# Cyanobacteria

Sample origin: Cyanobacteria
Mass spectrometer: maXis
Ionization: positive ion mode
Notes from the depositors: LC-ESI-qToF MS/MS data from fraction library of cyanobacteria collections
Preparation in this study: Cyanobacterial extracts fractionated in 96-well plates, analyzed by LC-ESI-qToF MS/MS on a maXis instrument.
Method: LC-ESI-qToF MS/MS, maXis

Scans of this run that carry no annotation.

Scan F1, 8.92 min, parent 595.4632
m/e	rel_int
135.081	0.55
159.111	0.49
164.919	1.00
177.830	0.60
180.096	0.61
202.902	0.60
210.933	0.43
264.150	0.43
266.277	0.53
280.129	0.43
282.315	0.48
305.280	0.46
306.958	0.44
313.172	0.52
318.222	0.45
338.203	0.49
417.384	0.48
492.544	0.47
497.288	0.61
521.590	0.44
553.443	0.78
554.458	0.47
555.470	0.44
556.450	0.65
591.837	0.64
592.655	0.91
593.408	0.71
593.473	0.67

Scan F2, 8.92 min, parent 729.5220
m/e	rel_int
138.091	0.11
164.926	0.09
168.091	0.09
197.132	0.08
232.909	0.08
236.127	0.07
285.235	0.14
290.866	0.09
357.203	0.07
422.265	0.09
427.302	0.08
478.247	0.07
488.376	0.08
524.845	0.07
545.451	0.11
570.562	0.08
596.459	0.11
601.614	0.08
643.501	0.07
663.477	0.09
685.432	0.25
686.440	0.20
687.435	0.10
726.538	0.08
727.527	0.15
727.569	0.16
727.984	0.08
729.512	1.00

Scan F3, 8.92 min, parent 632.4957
m/e	rel_int
133.069	0.12
143.046	0.11
150.072	0.10
158.971	0.11
176.080	0.09
209.185	0.09
221.180	0.11
226.949	0.12
234.180	0.34
235.184	0.14
261.147	0.10
300.072	0.10
362.929	0.14
385.984	0.10
396.368	0.09
404.320	0.11
421.297	0.14
430.921	0.09
432.349	0.09
438.229	0.10
450.326	0.13
498.912	0.13
533.346	0.11
543.414	0.09
618.479	0.09
630.429	0.14
630.504	0.73
632.487	1.00

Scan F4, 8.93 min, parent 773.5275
m/e	rel_int
107.088	0.01
145.055	0.01
149.130	0.01
226.951	0.06
243.080	0.02
311.257	0.01
312.271	0.02
430.911	0.02
441.798	0.01
471.295	0.01
493.276	0.04
494.272	0.02
495.293	0.10
496.296	0.03
497.303	0.06
499.314	0.01
515.257	0.01
516.263	0.01
519.292	0.06
520.298	0.02
521.305	0.02
572.454	0.01
685.448	0.01
769.569	0.02
770.492	0.01
771.502	0.18
771.619	0.03
773.518	1.00

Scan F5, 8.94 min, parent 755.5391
m/e	rel_int
138.100	0.04
147.040	0.04
152.127	0.06
263.029	0.04
278.260	0.05
353.219	0.04
367.302	0.04
382.278	0.04
390.286	0.05
391.293	0.04
415.158	0.04
452.314	0.05
494.133	0.04
502.379	0.05
503.419	0.04
534.303	0.04
610.497	0.04
624.240	0.04
655.594	0.04
685.432	0.05
712.977	0.04
724.926	0.04
751.512	0.07
751.562	0.04
752.530	0.05
753.509	0.07
753.579	0.06
755.528	1.00

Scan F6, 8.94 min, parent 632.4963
m/e	rel_int
150.065	0.07
151.076	0.08
156.132	0.07
211.095	0.09
212.199	0.17
222.179	0.08
226.952	0.10
232.171	0.07
234.182	0.14
263.100	0.10
293.182	0.08
318.197	0.07
332.285	0.11
402.331	0.07
417.347	0.10
418.335	0.10
419.346	0.08
421.290	0.12
430.915	0.09
476.256	0.08
572.522	0.08
578.323	0.07
586.344	0.08
603.998	0.10
629.482	0.08
629.550	0.09
630.504	0.62
632.490	1.00

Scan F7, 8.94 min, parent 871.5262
m/e	rel_int
172.081	0.09
185.042	0.08
226.956	0.10
285.188	0.10
287.198	0.09
313.273	0.09
413.113	0.09
430.916	0.08
459.326	0.09
497.309	0.24
536.781	0.09
567.888	0.08
598.451	0.08
611.358	0.08
716.569	0.09
773.512	0.10
793.480	0.10
803.527	1.00
804.531	0.59
804.591	0.13
805.538	0.39
806.349	0.08
806.543	0.32
807.555	0.18
826.507	0.12
867.560	0.16
868.603	0.22
869.612	0.11

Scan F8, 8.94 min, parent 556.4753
m/e	rel_int
106.030	0.06
142.939	0.06
163.151	0.07
211.097	0.07
224.236	0.06
262.148	0.06
264.270	0.06
265.238	0.06
273.144	0.06
276.264	0.06
279.190	0.11
298.193	0.06
315.303	0.05
340.281	0.07
395.256	0.06
442.296	0.07
487.418	0.06
498.287	0.16
532.313	0.05
539.468	0.05
540.496	0.09
553.396	0.07
553.435	0.05
553.543	0.06
554.450	1.00
554.600	0.10
554.864	0.05
556.471	0.55

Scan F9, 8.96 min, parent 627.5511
m/e	rel_int
105.073	0.05
166.917	0.05
184.971	0.04
222.116	0.05
234.181	0.04
276.228	0.04
303.880	0.04
325.208	0.04
349.191	0.08
352.135	0.06
399.242	0.04
404.317	0.05
462.353	0.04
475.695	0.05
495.745	0.05
508.662	0.04
520.368	0.04
555.445	0.05
582.504	0.05
595.867	0.05
611.474	0.06
624.562	0.04
624.631	0.09
625.307	0.08
625.432	0.10
625.486	0.05
625.621	0.07
627.542	1.00

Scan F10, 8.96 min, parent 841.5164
m/e	rel_int
97.039	0.04
146.122	0.04
226.952	0.07
259.076	0.04
294.935	0.04
299.071	0.03
335.256	0.04
495.292	0.31
496.296	0.05
497.302	0.06
519.297	0.09
520.295	0.05
537.309	0.04
559.276	0.04
566.884	0.04
702.876	0.04
739.564	0.04
771.496	0.06
772.504	0.03
773.516	1.00
773.819	0.04
774.517	0.38
775.522	0.13
776.515	0.05
795.497	0.05
837.557	0.03
838.557	0.04
841.519	0.06

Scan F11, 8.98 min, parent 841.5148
m/e	rel_int
226.949	0.05
495.290	0.11
496.302	0.06
519.294	0.05
520.291	0.03
773.517	1.00
774.519	0.59
775.520	0.22
776.528	0.03
795.503	0.08
796.501	0.05
838.591	0.04
839.562	0.04
841.512	0.05

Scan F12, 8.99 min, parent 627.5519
m/e	rel_int
144.943	0.05
150.092	0.05
156.080	0.05
210.104	0.04
213.138	0.06
274.257	0.05
289.046	0.04
311.168	0.04
347.178	0.08
352.135	0.04
402.295	0.05
404.309	0.04
416.355	0.04
432.354	0.05
460.794	0.05
559.487	0.04
560.455	0.07
560.528	0.05
562.480	0.07
569.635	0.04
601.511	0.05
624.464	0.07
624.622	0.07
625.443	0.07
625.480	0.07
625.628	0.06
625.922	0.06
627.545	1.00

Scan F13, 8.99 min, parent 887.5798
m/e	rel_int
158.960	0.29
198.072	0.31
294.940	0.28
309.159	0.31
317.222	0.31
476.228	0.32
515.235	0.43
537.211	0.34
538.230	0.40
549.259	0.35
559.232	0.31
567.405	0.31
582.408	0.29
591.256	0.54
592.261	0.34
608.265	0.39
609.267	0.70
610.288	0.48
747.502	0.88
748.503	1.00
749.502	0.54
823.548	0.41
869.599	0.30
884.529	0.40
884.594	0.30
885.559	0.73
885.641	0.40
885.769	0.33

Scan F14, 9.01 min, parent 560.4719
m/e	rel_int
97.102	0.08
136.112	0.08
142.937	0.08
143.079	0.07
163.074	0.07
165.124	0.07
185.134	0.07
233.192	0.09
242.187	0.07
254.284	0.06
257.233	0.07
261.224	0.12
262.248	0.07
266.257	0.07
285.238	0.14
313.275	0.08
335.255	0.09
354.871	0.07
366.295	0.07
387.287	0.08
526.332	0.07
544.474	0.27
545.461	0.12
557.437	0.10
557.492	0.14
558.454	0.18
558.552	0.32
560.464	1.00

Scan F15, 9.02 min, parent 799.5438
m/e	rel_int
97.026	0.16
99.081	0.10
174.026	0.10
185.037	0.13
226.950	0.19
243.085	0.13
261.219	0.15
263.235	0.17
274.260	0.10
294.936	0.09
313.275	0.13
337.276	0.23
348.284	0.10
363.197	0.11
497.313	0.60
519.289	0.98
520.298	0.32
521.303	1.00
522.309	0.18
526.341	0.10
590.360	0.09
603.509	0.10
637.475	0.13
666.797	0.11
731.559	0.12
796.533	0.13
796.606	0.18
797.568	0.15

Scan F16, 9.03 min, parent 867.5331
m/e	rel_int
185.040	0.05
210.196	0.04
226.951	0.07
259.076	0.05
261.144	0.04
279.230	0.05
323.190	0.04
331.099	0.04
379.136	0.04
494.566	0.06
497.303	0.05
519.293	0.07
521.305	0.19
522.311	0.11
726.459	0.04
793.430	0.05
798.511	0.07
798.615	0.05
799.532	1.00
800.532	0.61
801.535	0.15
803.533	0.08
821.501	0.09
822.516	0.06
864.626	0.07
865.331	0.04
865.683	0.11
867.524	0.08

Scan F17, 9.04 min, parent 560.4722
m/e	rel_int
96.089	0.10
111.113	0.09
161.136	0.10
162.008	0.08
173.098	0.09
180.179	0.12
222.909	0.13
226.956	0.10
243.210	0.09
260.234	0.09
261.218	0.09
274.260	0.09
279.194	0.15
285.243	0.17
292.957	0.09
335.261	0.10
351.310	0.11
380.320	0.11
464.317	0.10
501.406	0.09
526.459	0.12
540.309	0.10
545.460	0.16
557.530	0.09
558.329	0.10
558.455	0.22
558.557	0.30
560.466	1.00

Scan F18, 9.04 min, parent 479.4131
m/e	rel_int
123.117	0.56
194.139	0.71
242.289	0.63
256.259	0.59
259.115	0.65
378.187	0.56
433.234	0.70
441.294	0.43
442.308	0.62
476.333	0.62
476.410	0.40
477.382	1.00

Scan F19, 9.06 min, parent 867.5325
m/e	rel_int
97.063	0.04
226.948	0.07
263.252	0.04
266.092	0.04
294.936	0.04
299.069	0.04
325.210	0.05
380.164	0.04
479.432	0.04
519.293	0.17
520.296	0.05
521.305	0.10
522.320	0.07
609.347	0.04
663.404	0.05
711.947	0.04
735.500	0.04
736.496	0.04
799.382	0.05
799.532	1.00
799.645	0.06
800.535	0.59
801.534	0.28
802.540	0.04
803.526	0.04
821.521	0.07
865.580	0.06
865.676	0.11

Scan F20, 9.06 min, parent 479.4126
m/e	rel_int
123.117	0.05
165.086	0.05
172.115	0.07
282.308	0.05
284.295	0.05
297.180	0.05
375.213	0.06
436.327	0.05
439.267	0.05
441.313	0.12
442.309	0.06
463.306	0.05
477.346	0.04
477.416	0.06
477.481	0.10
479.407	1.00

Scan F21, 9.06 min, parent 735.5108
m/e	rel_int
148.123	0.08
177.130	0.07
226.952	0.18
232.908	0.07
235.180	0.07
285.239	0.09
317.101	0.07
395.244	0.08
411.218	0.08
430.914	0.15
431.920	0.08
434.304	0.09
453.331	0.08
453.522	0.09
469.278	0.30
505.323	0.08
507.296	0.16
509.294	0.07
522.594	0.08
650.767	0.08
666.463	0.08
668.510	0.12
731.592	0.07
732.216	0.07
732.424	0.07
733.530	0.10
733.817	0.10
735.501	1.00

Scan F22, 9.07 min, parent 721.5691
m/e	rel_int
63.921	0.10
91.051	0.10
109.097	0.09
158.963	0.08
260.239	0.08
283.229	0.08
285.243	0.09
326.354	0.07
334.276	0.08
426.241	0.08
525.530	0.08
529.360	0.08
544.503	0.14
548.268	0.09
562.520	0.08
591.406	0.08
653.469	0.10
657.527	0.12
685.438	0.15
707.585	0.13
718.549	0.12
718.815	0.11
719.411	0.40
719.506	0.10
719.560	0.17
719.614	0.08
719.819	0.12
721.559	1.00

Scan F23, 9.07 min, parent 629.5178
m/e	rel_int
58.941	0.10
95.083	0.11
105.079	0.09
165.050	0.09
175.107	0.10
213.220	0.10
234.175	0.10
262.103	0.10
279.183	0.08
311.263	0.11
323.148	0.09
355.231	0.09
358.302	0.09
448.838	0.09
467.376	0.09
488.095	0.08
496.343	0.09
559.421	0.11
560.456	0.11
562.478	0.09
582.431	0.10
613.446	0.08
625.466	0.08
626.474	0.10
626.930	0.10
627.477	0.29
627.531	0.17
629.510	1.00

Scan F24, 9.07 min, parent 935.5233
m/e	rel_int
130.058	0.09
226.948	0.30
227.170	0.09
271.207	0.10
279.210	0.09
299.066	0.10
320.874	0.10
338.155	0.10
419.166	0.09
447.376	0.09
451.244	0.08
479.406	0.09
521.322	0.14
600.267	0.09
630.281	0.09
663.461	0.09
799.531	1.00
799.653	0.13
799.721	0.11
800.454	0.09
800.538	0.41
800.854	0.09
801.534	0.17
805.547	0.10
885.465	0.09
931.786	0.11
932.601	0.11
933.659	0.11

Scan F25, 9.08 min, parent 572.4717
m/e	rel_int
155.070	0.02
180.134	0.02
254.180	0.02
254.900	0.02
270.159	0.02
280.249	0.04
293.247	0.02
317.209	0.02
318.307	0.02
319.226	0.02
438.164	0.02
481.347	0.02
491.310	0.02
507.126	0.02
519.347	0.02
522.836	0.02
541.828	0.02
543.409	0.02
547.430	0.02
552.500	0.03
552.677	0.02
555.476	0.02
569.380	0.03
569.425	0.02
569.466	0.05
570.454	0.04
570.961	0.02
572.464	1.00

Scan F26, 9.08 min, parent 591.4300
m/e	rel_int
189.155	0.06
279.190	0.46
280.194	0.11
281.202	0.06
292.161	0.06
311.248	0.06
312.271	0.06
314.152	0.06
321.872	0.06
323.269	0.06
327.337	0.07
335.259	0.06
388.852	0.06
422.208	0.06
517.383	1.00
518.384	0.40
519.397	0.09
521.160	0.07
523.451	0.06
535.592	0.06
550.994	0.07
553.459	0.06
563.883	0.06
576.420	0.06
588.498	0.14
588.546	0.08
589.414	0.11
591.435	0.15

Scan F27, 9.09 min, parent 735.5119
m/e	rel_int
137.131	0.19
176.070	0.23
177.128	0.21
178.016	0.20
220.136	0.19
226.956	0.21
243.090	0.19
261.109	0.17
341.218	0.19
360.189	0.20
365.241	0.23
415.276	0.18
438.270	0.24
439.338	0.20
469.277	0.60
479.274	0.19
494.567	0.21
505.444	0.18
507.283	0.41
514.338	0.18
535.260	0.18
575.455	0.31
617.431	0.18
666.556	0.18
669.514	0.18
670.508	0.20
732.593	0.24
733.514	1.00

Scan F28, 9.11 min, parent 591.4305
m/e	rel_int
110.070	0.06
119.082	0.05
232.161	0.05
252.872	0.08
279.192	0.72
280.192	0.19
310.248	0.06
335.226	0.06
410.346	0.05
451.967	0.05
453.309	0.05
454.259	0.07
482.307	0.06
492.365	0.06
509.263	0.05
517.385	1.00
517.515	0.05
518.385	0.31
519.395	0.07
525.293	0.06
533.222	0.05
533.415	0.05
553.452	0.08
570.338	0.06
588.419	0.07
588.485	0.17
589.419	0.17
589.463	0.09

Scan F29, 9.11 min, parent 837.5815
m/e	rel_int
226.950	1.00
227.947	0.11
233.114	0.11
272.174	0.12
292.712	0.14
294.940	0.12
326.214	0.11
373.076	0.10
494.569	0.36
495.265	0.11
495.301	0.14
525.300	0.11
527.319	0.12
561.286	0.12
566.890	0.27
573.460	0.11
581.385	0.11
587.457	0.10
702.871	0.14
767.597	0.11
770.842	0.13
771.498	0.11
772.512	0.15
773.514	0.16
774.534	0.14
834.050	0.11
835.549	0.66
836.045	0.17

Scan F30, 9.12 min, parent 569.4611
m/e	rel_int
120.053	0.33
142.946	0.32
158.965	0.60
161.133	0.33
207.094	0.37
226.950	0.91
227.944	0.32
250.250	0.44
277.211	0.34
281.299	0.32
287.141	0.33
289.256	0.46
292.294	0.33
294.938	0.90
315.191	0.31
319.174	0.33
362.921	1.00
364.928	0.32
377.313	0.30
430.912	0.77
433.918	0.31
445.470	0.32
515.521	0.32
529.450	0.40
530.491	0.42
534.321	0.34
547.234	0.31
566.484	0.35

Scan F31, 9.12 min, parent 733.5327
m/e	rel_int
105.069	0.56
146.114	0.46
149.108	0.55
158.000	0.65
158.966	0.94
226.956	0.84
230.935	0.60
237.220	0.57
323.308	0.68
430.907	0.70
461.290	0.49
469.277	0.49
475.322	0.48
494.559	0.82
496.569	0.51
568.419	0.56
595.531	0.61
645.416	0.49
662.512	0.48
666.560	0.64
685.547	0.47
690.459	0.46
698.480	0.61
698.984	0.60
700.179	0.61
720.484	0.47
731.548	1.00
731.831	0.61

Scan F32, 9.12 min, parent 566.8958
m/e	rel_int
158.962	0.62
188.991	0.27
226.951	1.00
227.959	0.28
253.868	0.26
282.306	0.24
283.262	0.27
285.244	0.25
286.244	0.40
286.285	0.29
287.139	0.48
292.305	0.45
353.256	0.26
362.926	0.86
363.930	0.57
430.913	0.52
470.379	0.27
497.807	0.26
535.154	0.26
545.464	0.24
546.473	0.30
548.543	0.30
550.521	0.28
563.514	0.48
564.350	0.27
564.427	0.25
564.493	0.40
565.329	0.28

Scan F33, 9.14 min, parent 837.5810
m/e	rel_int
148.111	0.08
158.966	0.08
211.132	0.07
226.954	0.27
288.202	0.07
294.941	0.17
309.257	0.07
346.246	0.07
362.922	0.08
430.910	0.10
447.278	0.07
494.571	0.10
495.294	0.07
497.298	0.07
566.886	0.16
582.349	0.12
586.445	0.09
634.860	0.10
702.871	0.12
707.524	0.06
771.494	0.08
772.493	0.07
773.513	0.29
774.515	0.09
775.517	0.07
820.642	0.08
835.555	0.48
837.569	1.00

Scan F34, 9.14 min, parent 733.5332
m/e	rel_int
152.029	0.47
158.962	0.46
161.894	0.53
251.130	0.56
256.963	0.40
267.238	0.48
271.131	0.48
292.184	0.39
301.128	0.39
319.174	0.49
338.239	0.48
438.499	0.68
494.570	0.75
496.578	0.44
504.254	0.43
507.297	0.50
517.266	0.40
523.609	0.51
543.534	0.43
570.538	0.64
613.505	0.43
698.486	1.00
717.725	0.40
729.566	0.51
730.516	0.61
730.570	0.79
731.542	0.82
731.578	0.98

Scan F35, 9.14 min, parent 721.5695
m/e	rel_int
136.117	0.65
138.096	0.44
167.066	0.40
173.137	0.43
226.961	0.39
335.324	0.40
370.160	0.39
373.180	0.46
428.265	0.43
444.194	0.44
452.318	0.40
467.287	0.46
468.279	0.43
530.457	0.45
532.407	0.69
535.264	0.97
601.384	0.40
651.511	0.41
652.527	0.40
683.995	0.46
685.438	0.47
699.605	0.46
718.458	0.41
718.522	0.57
718.802	0.57
719.499	1.00
719.577	0.87
719.736	0.46

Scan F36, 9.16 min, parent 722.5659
m/e	rel_int
54.017	0.07
146.035	0.06
176.151	0.06
263.171	0.09
275.111	0.07
277.076	0.06
299.197	0.08
342.182	0.07
406.272	0.09
433.355	0.07
532.386	0.06
534.261	0.08
535.266	0.15
538.608	0.07
545.462	0.06
549.448	0.06
585.462	0.07
586.471	0.09
634.851	0.06
639.448	0.09
685.434	0.23
719.498	0.09
719.555	0.10
719.819	0.08
720.417	0.08
720.536	0.11
720.818	0.09
722.557	1.00

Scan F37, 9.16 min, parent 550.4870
m/e	rel_int
125.092	0.09
138.138	0.08
145.098	0.09
149.135	0.08
164.113	0.08
185.879	0.09
225.104	0.07
236.234	0.07
262.242	0.07
264.254	0.07
269.237	0.10
276.255	0.09
282.315	0.07
296.288	0.07
308.239	0.07
313.292	0.07
339.272	0.07
343.229	0.08
442.279	0.09
504.509	0.07
529.458	0.08
530.467	0.07
532.506	0.09
535.348	0.07
547.449	0.12
548.332	0.08
548.463	0.12
550.482	1.00

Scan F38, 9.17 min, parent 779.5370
m/e	rel_int
107.081	0.07
231.107	0.06
239.236	0.06
261.228	0.07
298.107	0.06
320.872	0.06
343.222	0.06
438.508	0.06
475.322	0.06
476.299	0.06
495.291	0.23
496.283	0.09
497.306	0.08
498.319	0.13
500.310	0.07
522.294	0.06
531.404	0.07
582.389	0.08
613.476	0.09
645.527	0.08
647.501	0.06
691.454	0.07
774.533	0.13
775.521	1.00
776.531	0.37
777.338	0.07
777.547	0.35
777.755	0.06

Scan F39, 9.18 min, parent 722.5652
m/e	rel_int
142.939	0.05
209.115	0.05
214.113	0.05
230.119	0.05
333.211	0.05
345.260	0.05
373.234	0.05
448.171	0.06
465.231	0.06
535.282	0.06
550.469	0.05
562.513	0.05
582.442	0.05
585.544	0.05
656.527	0.06
685.439	0.15
686.432	0.06
703.533	0.06
704.600	0.05
708.631	0.05
718.799	0.08
718.958	0.05
719.422	0.06
719.490	0.05
719.525	0.11
719.625	0.06
720.481	0.08
722.555	1.00

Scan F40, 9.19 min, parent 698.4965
m/e	rel_int
177.854	0.11
196.207	0.14
208.205	0.55
209.212	0.16
226.950	0.24
264.264	0.21
265.167	0.12
272.148	0.10
279.193	0.10
354.282	0.10
362.928	0.10
430.919	0.11
503.517	0.12
520.510	0.19
527.452	0.10
538.525	0.12
539.513	0.11
578.450	0.11
616.501	0.14
634.390	0.10
679.635	0.14
682.562	0.38
683.557	0.28
695.483	0.13
695.550	0.11
696.013	0.10
696.424	0.10
698.486	1.00

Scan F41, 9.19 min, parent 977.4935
m/e	rel_int
105.069	0.10
158.962	0.10
205.103	0.10
213.092	0.10
226.948	0.15
259.086	0.09
287.168	0.10
385.219	0.10
438.508	0.23
441.291	0.13
497.305	0.16
520.433	0.11
537.294	0.36
541.303	0.09
557.267	0.21
557.520	0.11
657.358	0.10
692.616	0.09
773.518	1.00
773.957	0.10
774.523	0.52
775.517	0.24
795.497	0.11
842.492	0.10
931.473	0.20
932.485	0.18
974.621	0.13
975.629	0.12

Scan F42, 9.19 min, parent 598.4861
m/e	rel_int
107.084	0.21
142.939	0.20
182.194	0.20
226.952	0.36
252.086	0.19
294.936	0.27
321.204	0.21
340.359	0.23
341.189	0.31
354.740	0.20
362.924	0.38
450.268	0.19
465.424	0.20
482.924	0.24
503.459	0.19
554.451	0.24
558.563	0.27
581.443	0.19
595.399	0.35
595.505	0.20
596.279	0.24
596.350	0.21
596.436	0.35
596.476	1.00

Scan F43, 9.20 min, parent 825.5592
m/e	rel_int
135.116	0.06
157.101	0.08
227.155	0.06
252.203	0.07
259.109	0.06
277.185	0.09
343.232	0.06
363.277	0.07
433.156	0.06
486.324	0.07
494.598	0.06
519.286	0.09
520.288	0.06
544.361	0.08
547.323	0.20
593.489	0.08
619.222	0.11
643.473	0.07
692.857	0.07
732.679	0.07
753.562	0.08
756.599	0.09
762.562	0.06
822.526	0.08
822.595	0.10
823.540	0.14
823.611	0.13
825.548	1.00

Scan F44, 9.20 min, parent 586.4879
m/e	rel_int
117.071	0.20
145.106	0.17
149.108	0.20
161.130	0.39
173.145	0.21
175.128	0.18
192.145	0.16
199.149	0.18
213.126	0.19
226.945	0.18
239.233	0.24
241.201	0.18
259.202	0.30
286.187	0.17
313.275	1.00
314.275	0.26
333.203	0.17
333.241	0.24
398.857	0.24
493.554	0.16
522.478	0.20
543.386	0.17
570.393	0.19
583.482	0.30
584.406	0.22
584.458	0.70
584.576	0.23
584.750	0.21

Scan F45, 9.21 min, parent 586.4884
m/e	rel_int
103.097	0.02
159.123	0.02
162.097	0.02
175.141	0.04
226.951	0.03
226.996	0.02
241.198	0.02
259.203	0.04
260.207	0.03
271.167	0.02
279.188	0.02
313.273	0.13
314.278	0.04
316.283	0.03
333.240	0.07
335.256	0.02
353.302	0.02
409.166	0.02
521.395	0.02
561.919	0.02
571.477	0.03
572.475	0.03
582.476	0.02
583.404	0.03
583.488	0.10
584.390	0.02
584.463	0.11
586.480	1.00

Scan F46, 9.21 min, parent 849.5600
m/e	rel_int
203.053	0.07
227.125	0.07
248.968	0.07
291.216	0.09
300.117	0.08
325.000	0.07
340.227	0.07
361.183	0.09
517.264	0.07
518.268	0.07
545.305	0.23
546.314	0.09
572.342	0.07
574.415	0.07
582.495	0.07
585.458	0.07
603.270	0.08
605.304	0.07
605.354	0.07
710.105	0.07
784.589	0.09
845.560	0.07
846.587	0.08
846.646	0.08
847.587	0.08
847.636	0.15
847.862	0.07
849.550	1.00

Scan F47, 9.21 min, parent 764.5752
m/e	rel_int
89.860	0.53
142.942	0.53
161.138	0.76
180.061	0.45
185.077	0.41
206.079	0.46
219.039	0.38
225.048	0.41
226.949	0.72
248.152	0.50
259.206	0.45
265.167	0.41
300.279	0.47
395.256	0.36
458.865	0.42
485.346	0.49
496.304	0.39
522.581	0.37
523.606	0.39
535.348	0.41
537.302	0.38
543.484	0.38
545.369	0.37
568.420	0.38
602.501	0.37
633.448	0.42
761.512	1.00
762.526	0.69

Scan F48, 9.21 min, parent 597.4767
m/e	rel_int
110.058	0.07
131.084	0.06
140.079	0.08
278.290	0.07
282.312	0.08
303.149	0.06
305.224	0.07
310.280	0.07
311.294	0.06
326.883	0.09
331.089	0.07
347.304	0.07
362.929	0.10
389.845	0.07
428.299	0.07
494.558	0.09
506.563	0.07
508.536	0.06
531.441	0.07
553.327	0.08
558.555	0.07
594.406	0.07
594.496	0.10
595.400	0.11
595.447	0.23
595.486	0.15
595.862	0.07
597.470	1.00

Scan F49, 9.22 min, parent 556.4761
m/e	rel_int
149.928	0.07
157.079	0.06
158.915	0.06
200.957	0.05
259.205	0.06
264.267	0.10
280.195	0.07
282.281	0.06
291.199	0.06
291.285	0.05
295.015	0.06
312.289	0.06
314.286	0.06
331.313	0.08
388.852	0.06
441.305	0.06
483.962	0.06
493.302	0.06
493.549	0.06
524.503	0.06
540.328	0.07
540.527	0.06
542.490	0.09
553.437	0.07
554.388	0.12
554.449	0.21
554.870	0.06
556.471	1.00

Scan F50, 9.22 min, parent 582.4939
m/e	rel_int
111.111	0.35
128.068	0.44
142.937	0.68
143.139	0.36
159.038	0.36
216.086	0.41
224.204	0.41
226.951	0.58
232.189	0.38
240.277	0.39
244.202	0.39
254.278	0.36
282.315	0.41
307.189	0.43
311.277	0.35
349.258	0.50
406.284	0.36
414.968	0.36
447.111	0.47
521.576	0.60
536.564	0.38
539.305	1.00
540.486	0.46
547.840	0.39
563.477	0.37
579.503	0.46
580.479	0.64
580.648	0.78

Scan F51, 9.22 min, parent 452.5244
m/e	rel_int
187.036	0.20
319.890	0.07
450.360	0.05
452.519	1.00
